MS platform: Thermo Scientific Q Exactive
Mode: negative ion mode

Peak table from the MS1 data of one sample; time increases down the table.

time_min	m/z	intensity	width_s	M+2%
14.68	899.010	1.4e5	24	-
14.70	776.007	3.3e5	24	-
14.70	592.492	1.6e5	7	-
14.73	428.022	9.5e5	53	-
14.73	551.438	4.8e5	16	-
14.73	608.989	3.4e5	8	-
14.73	696.989	3.4e5	15	-
14.73	733.014	3.0e5	12	-
14.73	212.090	2.9e5	9	-
14.73	563.012	2.5e5	9	-
14.73	126.905	2.0e5	11	-
14.73	121.014	1.6e5	23	-
14.75	837.999	9.5e5	36	-
14.75	223.130	7.4e5	12	-
14.75	411.990	4.3e5	22	-
14.75	575.494	3.4e5	8	-
14.75	632.521	3.3e5	13	-
14.75	735.006	3.1e5	14	-
14.75	762.960	1.4e5	32	-
14.75	805.028	1.4e5	20	-
14.77	550.610	5.4e5	30	-
14.79	468.698	9.5e5	28	-
14.79	674.495	4.4e5	15	-
14.79	928.030	2.8e5	12	-
14.79	928.532	1.4e5	11	-
14.79	768.981	1.3e5	15	-
14.79	118.051	1.2e5	9	-
14.81	537.016	7.3e5	35	-
14.81	851.025	5.7e5	8	-
14.81	715.497	4.6e5	17	-
14.81	226.027	1.4e5	5	-
14.81	554.011	1.4e5	21	-
14.83	635.013	5.3e5	48	-
14.83	698.499	4.9e5	20	-
14.83	838.501	4.8e5	21	-
14.83	905.009	3.3e5	15	-
14.83	534.492	2.9e5	17	-
14.86	142.073	6.5e5	38	-
14.86	493.993	5.9e5	29	-
14.86	756.500	5.2e5	15	-
14.86	633.535	4.2e5	19	-
14.86	961.005	3.3e5	13	-
14.86	969.032	1.7e5	8	-
14.88	362.981	7.9e5	57	-
14.88	944.005	7.0e5	25	-
14.88	687.020	5.0e5	11	-
14.88	73.029	4.9e5	64	-
14.88	621.007	2.9e5	11	-
14.88	987.010	1.6e5	7	-
14.88	129.092	1.2e5	9	-
14.90	797.500	5.7e5	20	-
14.90	662.009	4.4e5	15	-
14.90	293.176	3.8e5	5	-
14.90	143.107	3.3e5	18	-
14.90	891.484	2.9e5	21	-
14.93	879.001	7.5e5	23	-
14.93	308.031	6.2e5	31	-
14.93	892.026	4.3e5	17	-
14.93	703.512	3.6e5	7	-
14.93	914.984	3.3e5	9	-
14.93	699.000	2.9e5	10	-
14.93	832.982	2.8e5	9	-
14.93	388.273	2.3e5	12	-
14.95	510.024	6.7e5	49	-
14.95	616.496	6.3e5	19	-
14.95	851.025	5.9e5	8	-
14.95	657.497	5.1e5	9	-
14.95	961.504	3.1e5	15	-
14.95	673.027	3.0e5	34	-
14.95	826.515	2.7e5	14	-
14.97	533.991	6.2e5	7	-
14.97	141.966	6.0e5	15	-
14.97	718.045	4.4e5	8	-
14.97	144.024	4.3e5	46	-
14.97	887.030	3.1e5	6	-
14.97	155.032	2.8e5	29	-
14.99	82.003	6.6e5	6	-
14.99	961.964	1.5e5	17	-
15.01	932.526	9.1e5	27	-
15.01	668.976	5.3e5	21	-
15.01	974.028	3.9e5	11	-
15.01	530.969	1.4e5	6	-
15.02	563.012	5.2e5	13	-
15.02	662.511	3.5e5	2	-
15.02	140.009	3.3e5	8	-
15.02	844.962	2.7e5	8	-
15.02	388.277	1.2e5	4	-
15.03	551.453	5.9e5	9	-
15.03	944.507	3.6e5	15	-
15.03	633.553	3.5e5	10	-
15.03	757.542	3.2e5	2	-
15.03	928.030	3.1e5	3	-
15.03	306.197	2.6e5	36	-
15.03	570.986	1.7e5	8	-
15.03	860.994	1.4e5	2	-
15.03	839.045	8.3e5	23	-
15.03	472.036	5.9e5	21	-
15.03	780.502	5.9e5	3	-
15.03	892.525	1.5e5	6	-
15.03	113.993	1.4e5	10	-
15.04	550.616	7.5e5	1	-
15.04	554.039	7.1e5	28	-
15.04	632.530	4.7e5	14	-
15.04	920.502	4.4e5	5	-
15.04	972.982	3.1e5	6	-
15.04	714.430	2.9e5	14	-
15.04	620.021	1.2e5	2	-
15.04	879.502	3.9e5	23	-
15.05	963.051	6.1e5	5	-
15.05	698.499	5.0e5	2	-
15.05	645.474	4.3e5	2	-
15.05	717.013	1.6e5	4	-
15.05	504.996	1.5e5	8	-
15.05	633.536	4.4e5	2	-
15.05	779.961	3.5e5	3	-
15.05	839.544	3.3e5	3	-
15.05	604.474	1.3e5	3	-
15.06	867.016	4.3e5	5	-
15.06	797.961	2.8e5	4	-
15.06	880.547	3.6e5	2	-
15.06	562.970	1.7e5	3	-
15.07	390.033	8.1e5	47	-
15.07	744.012	7.0e5	6	-
15.07	769.022	6.7e5	7	-
15.07	603.972	6.4e5	11	-
15.07	757.042	6.2e5	6	-
15.07	636.042	6.1e5	2	-
15.07	739.499	6.0e5	6	-
15.07	826.014	5.6e5	15	-
15.07	604.515	5.0e5	3	-
15.07	701.022	4.5e5	2	-
15.07	526.987	4.3e5	3	-
15.07	741.004	4.2e5	3	-
15.07	800.048	3.6e5	4	-
15.07	908.017	3.5e5	7	-
15.07	646.018	3.4e5	3	-
15.07	856.973	3.3e5	1	-
15.07	690.992	1.9e5	5	-
15.07	255.233	1.8e5	6	-
15.07	882.050	1.5e5	2	-
15.07	577.548	1.3e5	23	-
15.07	821.503	4.8e5	2	-
15.07	223.916	1.1e5	3	-
15.08	785.013	5.6e5	8	-
15.08	714.424	3.1e5	5	-
15.08	861.963	2.7e5	5	-
15.08	879.960	1.6e5	4	-
15.08	282.974	1.3e5	4	-
15.09	444.984	6.2e5	5	-
15.09	921.546	3.0e5	2	-
15.09	891.484	2.0e5	4	-
15.09	534.492	1.2e5	4	-
15.09	143.023	8.8e5	59	-
15.09	862.002	8.3e5	5	-
15.09	810.023	6.4e5	22	-
15.09	703.011	5.8e5	23	-
15.09	791.981	3.4e5	2	-
15.10	674.538	5.7e5	2	-
15.10	728.020	5.7e5	1	-
15.10	674.495	4.2e5	4	-
15.10	686.476	2.9e5	5	-
15.10	226.027	1.5e5	5	-
15.10	908.518	2.8e5	4	-
15.10	962.549	2.6e5	3	-
15.10	225.994	1.7e5	3	-
15.11	592.028	4.4e5	2	-
15.11	621.007	3.7e5	3	-
15.11	823.007	3.0e5	10	-
15.11	305.854	2.6e5	8	-
15.11	144.024	4.5e5	5	-
15.11	798.544	1.6e5	5	-
15.11	786.014	1.3e5	2	-
15.12	140.980	3.9e5	1	-
15.12	116.928	2.9e5	4	-
15.12	201.020	2.7e5	3	-
15.12	387.784	2.0e5	5	-
15.12	85.595	1.2e5	19	-
15.12	580.959	1.1e5	3	-
15.12	130.087	9.0e5	2	-
15.12	619.019	4.6e5	27	-
15.12	633.536	4.0e5	5	-
15.12	768.483	2.0e5	5	-
15.12	196.994	1.5e5	5	-
15.13	919.999	8.2e5	2	-
15.13	780.501	6.1e5	5	-
15.13	973.527	5.6e5	36	-
15.13	944.006	5.6e5	4	-
15.13	509.988	4.2e5	2	-
15.13	903.505	4.0e5	5	-
15.13	839.002	3.9e5	2	-
15.13	887.030	3.2e5	2	-
15.13	691.185	2.8e5	3	-
15.13	141.965	5.9e5	6	-
15.13	632.522	4.5e5	5	-
15.13	171.139	2.6e5	8	-
15.14	986.009	8.9e5	29	-
15.14	826.515	3.2e5	6	-
15.14	292.003	2.6e5	4	-
15.14	577.549	1.4e5	3	-
15.14	662.008	5.0e5	2	-
